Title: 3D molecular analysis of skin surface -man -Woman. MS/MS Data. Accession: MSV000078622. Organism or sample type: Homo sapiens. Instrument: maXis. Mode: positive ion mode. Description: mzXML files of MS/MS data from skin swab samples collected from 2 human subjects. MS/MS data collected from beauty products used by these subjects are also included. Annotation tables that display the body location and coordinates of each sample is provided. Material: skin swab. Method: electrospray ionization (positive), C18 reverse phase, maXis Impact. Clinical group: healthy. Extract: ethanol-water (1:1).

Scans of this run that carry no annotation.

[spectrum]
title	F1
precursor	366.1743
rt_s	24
- 120.0815	302
- 127.1478	93
- 131.0004	333
- 132.1143	271
- 143.9850	326
- 154.9957	264
- 166.0836	333
- 184.0325	310
- 212.0688	295
- 233.9866	380
- 275.0487	271
- 275.1675	364
- 276.9265	225
- 279.0235	171
- 302.1931	395
- 324.1299	178
- 349.1407	295
- 364.1389	93
- 366.1759	1000

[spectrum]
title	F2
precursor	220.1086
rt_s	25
- 95.0625	390
- 127.0739	365
- 131.0025	415
- 132.1047	356
- 136.9895	449
- 142.1238	331
- 152.8158	500
- 161.0571	322
- 161.9828	441
- 164.9086	305
- 173.1299	1000
- 175.0892	365
- 176.1189	347
- 177.0009	441
- 185.0437	297
- 187.0660	432
- 195.0538	347
- 199.0681	356
- 201.1212	424
- 203.0752	381
- 203.2142	339
- 205.0282	331

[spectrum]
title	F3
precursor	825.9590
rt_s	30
- 197.0570	345
- 211.9413	207
- 229.9130	293
- 245.9062	267
- 264.9058	310
- 299.9278	250
- 306.8534	319
- 306.8848	336
- 315.8956	354
- 319.9336	276
- 328.1477	362
- 355.9034	345
- 431.9384	362
- 469.9166	250
- 548.8025	276
- 563.1705	336
- 563.8460	422
- 581.9575	319
- 652.1434	250
- 653.4196	276
- 822.9826	216
- 825.9574	1000

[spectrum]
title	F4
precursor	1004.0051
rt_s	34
- 207.0161	58
- 306.1532	206
- 395.0933	335
- 400.4276	123
- 436.7579	155
- 587.7742	219
- 694.2199	219
- 699.8312	148
- 802.9645	219
- 805.3630	252
- 818.6496	206
- 819.9940	219
- 860.5741	239
- 879.9177	168
- 922.0940	284
- 923.0248	77
- 943.9763	1000
- 944.2158	97
- 959.9785	148

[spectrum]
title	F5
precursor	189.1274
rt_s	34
- 96.0019	384
- 100.0726	640
- 100.9885	430
- 116.9725	558
- 125.0561	605
- 128.9900	488
- 131.9587	442
- 132.1043	1000
- 136.9591	430
- 143.1194	698
- 144.1020	512
- 145.9329	453
- 148.9632	488
- 149.9669	523
- 159.0454	465
- 159.9879	326
- 165.0082	419
- 167.9828	674
- 170.0126	581
- 170.0385	570
- 171.9877	698
- 173.0830	384

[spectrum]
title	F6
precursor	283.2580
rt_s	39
- 77.9212	848
- 151.0007	712
- 208.0912	881
- 223.0936	678
- 225.0807	1000
- 229.1232	746
- 229.2136	881
- 231.1369	763
- 243.0436	593
- 243.2313	661
- 244.9959	661
- 249.1531	610
- 255.0078	661
- 257.2478	848
- 265.2492	848
- 281.1466	932

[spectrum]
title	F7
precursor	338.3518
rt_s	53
- 116.0682	632
- 183.1185	1000
- 218.8987	614
- 222.0872	369
- 241.0746	895
- 244.9867	632
- 249.1093	597
- 253.2283	702
- 277.0923	632
- 281.1785	509
- 293.0373	825
- 297.1395	526
- 297.2390	404
- 336.1853	755
- 336.3058	614

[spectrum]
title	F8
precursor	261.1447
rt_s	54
- 95.9513	565
- 114.0530	522
- 117.9345	522
- 131.0050	489
- 132.1022	761
- 142.0455	413
- 173.0412	467
- 173.1119	304
- 187.8943	435
- 195.9525	435
- 211.0587	533
- 220.9912	239
- 226.1658	641
- 227.1785	446
- 231.1219	380
- 243.0530	413
- 243.1989	446
- 244.1179	478
- 245.0770	217
- 259.0983	337
- 261.1421	489
- 261.1465	1000

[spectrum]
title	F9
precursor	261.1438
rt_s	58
- 107.0834	589
- 132.0992	1000
- 132.1485	232
- 135.1161	714
- 146.9950	678
- 163.9744	857
- 174.9074	750
- 199.0398	643
- 200.9254	875
- 218.9338	625
- 219.1105	768
- 220.0808	339
- 227.1303	732
- 236.9792	678
- 241.0094	554
- 245.0923	607

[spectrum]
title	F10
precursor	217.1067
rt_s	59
- 109.1027	750
- 126.9840	731
- 159.0127	923
- 174.9969	1000
- 184.0432	846
- 198.1533	827
- 200.9931	558
- 201.1229	923
- 215.0876	904

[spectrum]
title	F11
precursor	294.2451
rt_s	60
- 104.9870	182
- 114.1018	239
- 121.0451	205
- 125.0316	227
- 142.1212	239
- 159.1182	301
- 159.8193	125
- 160.1316	1000
- 160.1692	210
- 161.1444	358
- 162.0966	199
- 166.0861	199
- 200.0350	239
- 204.9225	216
- 207.0103	153
- 207.0733	182
- 211.1713	210
- 235.0379	239
- 277.1053	267
- 279.1896	68
- 292.3595	97
- 294.2489	313

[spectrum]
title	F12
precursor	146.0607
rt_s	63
- 104.0126	542
- 108.0887	404
- 111.1053	495
- 117.0586	330
- 120.1147	615
- 127.0984	385
- 128.9490	404
- 129.1121	339
- 143.9969	312
- 146.0604	1000
